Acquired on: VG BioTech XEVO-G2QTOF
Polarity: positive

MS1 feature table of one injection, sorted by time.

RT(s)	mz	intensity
549	156.989	2.4e2
550	186.982	3.0e2
550	449.109	2.5e2
550	200.204	2.2e2
550	158.960	1.6e2
550	121.062	1.4e2
550	241.215	1.2e2
550	158.002	2.1e2
550	113.019	2.0e2
550	452.249	1.2e2
550	149.022	1.2e2
551	354.273	4.6e2
551	200.200	3.4e2
551	148.061	2.2e2
551	156.994	1.6e2
551	532.344	1.7e2
551	104.105	1.1e2
552	261.222	5.3e2
552	497.305	2.5e2
552	297.239	1.4e2
552	532.331	1.4e2
552	225.188	1.3e2
552	537.300	1.2e2
552	279.229	2.8e2
552	309.205	1.4e2
552	648.208	1.2e2
553	111.522	4.6e2
553	335.253	3.5e2
553	532.360	1.7e2
553	195.996	1.7e2
553	243.210	1.6e2
553	286.124	2.8e2
553	279.236	1.8e2
554	265.157	1.2e2
554	625.279	1.1e2
555	251.138	4.0e2
555	142.122	3.1e2
555	94.044	2.6e2
555	110.020	2.6e2
555	190.955	1.9e2
555	188.961	1.7e2
555	381.078	1.5e2
556	148.061	2.1e2
556	297.246	1.6e2
556	213.187	1.6e2
556	241.216	1.2e2
556	158.963	2.1e2
557	130.011	1.4e2
557	165.983	1.3e2
557	227.202	1.2e2
557	279.232	3.5e2
557	151.037	1.5e2
557	90.506	4.9e2
558	163.043	3.0e2
558	449.102	2.2e2
558	91.503	2.1e2
558	355.104	2.0e2
558	160.098	1.3e2
558	132.530	1.1e2
558	478.294	2.1e2
558	149.932	1.5e2
558	223.994	1.2e2
558	381.085	1.7e2
558	297.243	1.6e2
558	342.305	1.5e2
559	224.165	4.4e2
559	128.106	2.0e2
559	141.982	2.0e2
559	449.121	1.3e2
559	109.101	1.3e2
559	275.198	1.3e2
559	281.246	2.5e2
559	449.107	1.6e2
559	190.961	1.2e2
559	130.050	2.6e2
559	158.963	1.2e2
559	102.128	1.2e2
560	326.378	3.2e2
560	521.334	2.7e2
560	188.957	1.7e2
560	182.959	1.6e2
560	521.355	2.0e2
560	110.020	1.9e2
560	297.235	1.4e2
560	149.929	1.6e2
561	140.996	2.4e2
561	311.263	2.2e2
561	85.076	1.4e2
561	112.519	3.4e2
561	521.339	1.8e2
561	449.094	1.7e2
561	281.247	1.8e2
561	141.985	1.6e2
562	158.005	2.1e2
562	213.187	1.2e2
562	90.508	3.5e2
562	142.124	3.4e2
562	353.272	1.9e2
562	121.064	1.2e2
562	106.087	1.2e2
562	251.139	4.0e2
562	255.232	2.0e2
563	381.085	1.7e2
563	279.228	2.9e2
563	131.531	1.5e2
563	261.222	1.5e2
563	648.221	1.4e2
563	151.035	1.1e2
563	140.992	1.4e2
563	156.991	2.3e2
564	624.258	2.4e2
564	158.962	2.0e2
564	90.504	3.9e2
564	224.161	3.6e2
564	113.016	3.0e2
564	449.112	1.8e2
564	151.039	1.7e2
564	147.927	1.5e2
564	148.063	1.2e2
564	142.120	2.0e2
565	165.983	1.4e2
566	140.995	2.0e2
566	297.252	1.2e2
566	158.001	2.6e2
566	121.065	1.5e2
566	653.261	1.3e2
567	279.225	1.9e2
567	148.060	2.3e2
567	653.249	1.2e2
567	110.019	2.1e2
567	109.521	1.9e2
567	131.533	1.6e2
568	223.988	2.1e2
568	281.249	1.9e2
568	91.504	2.2e2
568	151.036	1.6e2
568	449.108	2.3e2
568	130.045	1.7e2
568	174.957	1.2e2
568	224.168	3.4e2
568	188.961	1.3e2
568	223.982	1.2e2
568	609.278	2.9e2
568	381.085	1.3e2
569	147.932	2.3e2
569	85.077	1.3e2
569	143.962	1.3e2
569	186.982	3.2e2
569	153.125	1.5e2
569	449.113	2.0e2
570	90.510	2.8e2
570	311.259	1.5e2
570	176.091	1.2e2
570	139.987	5.7e2
570	148.060	2.5e2
571	130.007	1.7e2
571	91.499	1.5e2
571	182.962	1.9e2
571	652.244	1.6e2
571	355.106	1.4e2
571	153.129	1.8e2
571	653.262	1.8e2
572	113.103	1.8e2
572	116.069	1.3e2
572	110.020	1.8e2
572	449.100	1.7e2
572	156.994	1.5e2
572	128.105	1.3e2
572	184.980	2.5e2
572	227.197	1.2e2
573	653.274	1.9e2
573	188.961	1.8e2
573	255.229	1.6e2
573	311.255	1.3e2
573	90.509	2.5e2
573	240.161	1.5e2
573	143.961	1.1e2
573	142.126	2.0e2
573	449.116	1.6e2
573	199.169	1.2e2
574	223.986	2.0e2
574	141.980	1.7e2
574	101.070	1.6e2
574	113.016	3.2e2
574	381.085	1.4e2
574	311.265	1.4e2
574	153.126	1.2e2
574	311.259	1.9e2
574	94.045	1.6e2
574	85.076	1.3e2
574	648.209	1.1e2
575	163.038	3.8e2
575	449.112	2.5e2
575	130.053	1.5e2
575	188.957	1.8e2
576	151.034	1.5e2
577	142.122	3.3e2
577	381.076	1.5e2
577	251.137	3.6e2
577	91.503	2.8e2
577	130.049	2.7e2
578	190.956	2.3e2
578	355.104	1.5e2
578	186.985	2.9e2
578	449.104	2.4e2
578	165.985	1.2e2
578	90.505	6.0e2
578	132.531	1.4e2
578	188.953	1.4e2
578	283.260	1.2e2
579	648.211	2.4e2
579	182.959	1.5e2
579	94.047	1.2e2
579	158.963	1.8e2
579	174.956	1.1e2
579	355.413	2.1e2
579	106.086	1.1e2
580	130.053	1.7e2
580	112.518	3.0e2
580	227.203	1.5e2
580	91.508	1.2e2
580	147.078	1.3e2
580	121.063	1.2e2
581	142.121	3.8e2
581	449.111	2.4e2
581	223.983	1.4e2
581	156.988	2.2e2
581	141.986	1.4e2
581	158.960	1.1e2
581	255.232	2.8e2
582	147.929	2.0e2
582	143.960	1.2e2
582	354.412	3.8e2
582	281.246	3.0e2
582	331.286	1.6e2
582	313.270	1.2e2
583	153.125	1.6e2
583	101.070	1.3e2
583	111.524	2.0e2
584	281.250	2.4e2
584	251.141	3.9e2
584	110.020	2.8e2
584	354.405	2.4e2
584	265.157	1.3e2
585	449.101	1.3e2
585	188.957	1.9e2
585	149.928	1.2e2
585	623.252	1.9e2
585	354.418	1.5e2
585	128.108	2.0e2
585	149.933	1.5e2
585	449.122	1.4e2
587	163.038	5.5e2
587	113.017	3.4e2
587	91.501	2.2e2
587	148.060	1.2e2
587	182.960	1.2e2
587	251.140	3.6e2
587	256.917	1.5e2
587	195.992	1.2e2
588	178.991	1.2e2
588	454.285	2.2e2
588	91.503	1.7e2
588	223.988	2.3e2
589	142.123	3.0e2
589	156.992	1.9e2
589	381.088	1.5e2
589	114.013	1.2e2
589	151.035	2.3e2
589	281.246	1.9e2
589	354.409	1.7e2
589	277.178	1.6e2
589	141.987	1.4e2
589	143.960	1.3e2
589	283.262	1.2e2
589	227.202	1.2e2
590	251.137	3.9e2
590	90.502	2.5e2
590	497.344	2.4e2
590	158.960	1.1e2
590	265.157	1.7e2
590	158.003	1.1e2
590	91.504	2.5e2
590	454.290	1.6e2
590	158.985	1.2e2
590	158.117	1.2e2
590	284.915	1.5e2
590	195.994	1.5e2
591	277.183	1.4e2
591	114.017	1.4e2
591	147.929	1.6e2
591	156.989	1.5e2
591	110.020	2.0e2
591	186.981	3.7e2
591	91.501	1.5e2
592	255.233	3.7e2
592	497.350	2.4e2
592	149.928	2.1e2
592	160.096	1.1e2
592	94.044	2.1e2
592	381.077	2.6e2
592	648.216	1.8e2
592	297.244	1.5e2
592	263.243	1.4e2
592	355.098	1.2e2
592	106.086	1.8e2
592	188.954	1.7e2
592	249.122	1.2e2
593	449.120	1.3e2
593	355.104	1.2e2
593	284.910	1.8e2
593	165.983	1.4e2
593	449.105	1.4e2
593	90.500	1.9e2
593	182.960	1.5e2
594	142.122	3.9e2
594	277.215	3.0e2
594	147.931	2.7e2
594	91.501	1.9e2
594	195.991	1.3e2
594	140.991	1.3e2
594	295.226	2.3e2
594	163.035	2.0e2
594	188.959	1.8e2
594	141.987	1.6e2
594	381.077	1.3e2
595	277.209	1.7e2
595	160.983	1.7e2
595	297.244	1.5e2
595	277.218	3.0e2
595	153.124	1.3e2
595	255.229	3.2e2
595	140.995	2.9e2
595	113.019	2.0e2
595	281.250	1.8e2
595	279.237	1.7e2
595	106.084	1.4e2
596	251.143	3.5e2
596	128.107	1.5e2
596	223.987	3.3e2
596	279.232	2.2e2
596	284.915	1.9e2
597	85.077	1.4e2
598	224.167	3.1e2
598	265.156	1.6e2
598	255.225	2.3e2
598	127.038	1.2e2
598	449.115	1.6e2
598	158.959	1.6e2
598	648.214	1.3e2
599	478.373	1.4e2
599	151.034	1.4e2
599	478.360	1.2e2
599	142.122	3.2e2
599	91.504	2.3e2
599	223.992	1.7e2
600	149.931	1.7e2
600	381.070	1.8e2
600	176.090	1.5e2
600	121.063	1.4e2
600	195.994	1.3e2
600	94.044	3.4e2
600	165.985	1.3e2
600	279.227	2.0e2
600	151.036	1.7e2
600	153.127	1.6e2
600	205.191	1.3e2
601	284.906	2.4e2
601	147.076	1.3e2
601	110.022	1.2e2
601	130.051	2.2e2
601	251.134	3.6e2
602	113.015	3.0e2
602	130.046	1.6e2
602	648.223	1.5e2
602	165.979	1.4e2
602	158.986	1.4e2
602	295.226	1.4e2
602	250.128	1.2e2
602	657.223	2.6e2
602	675.222	1.8e2
602	160.982	1.6e2
602	186.979	3.3e2
602	279.156	2.4e2
602	142.119	2.0e2
602	279.229	1.5e2
602	317.113	1.4e2
603	140.990	2.6e2
603	113.019	2.0e2
603	101.072	1.8e2
603	277.211	1.2e2
603	251.139	4.2e2
603	674.221	1.5e2
603	132.531	1.4e2
603	658.220	1.2e2
603	143.957	1.2e2
603	188.960	1.4e2
603	106.086	1.2e2
603	653.260	1.2e2
603	116.068	1.1e2
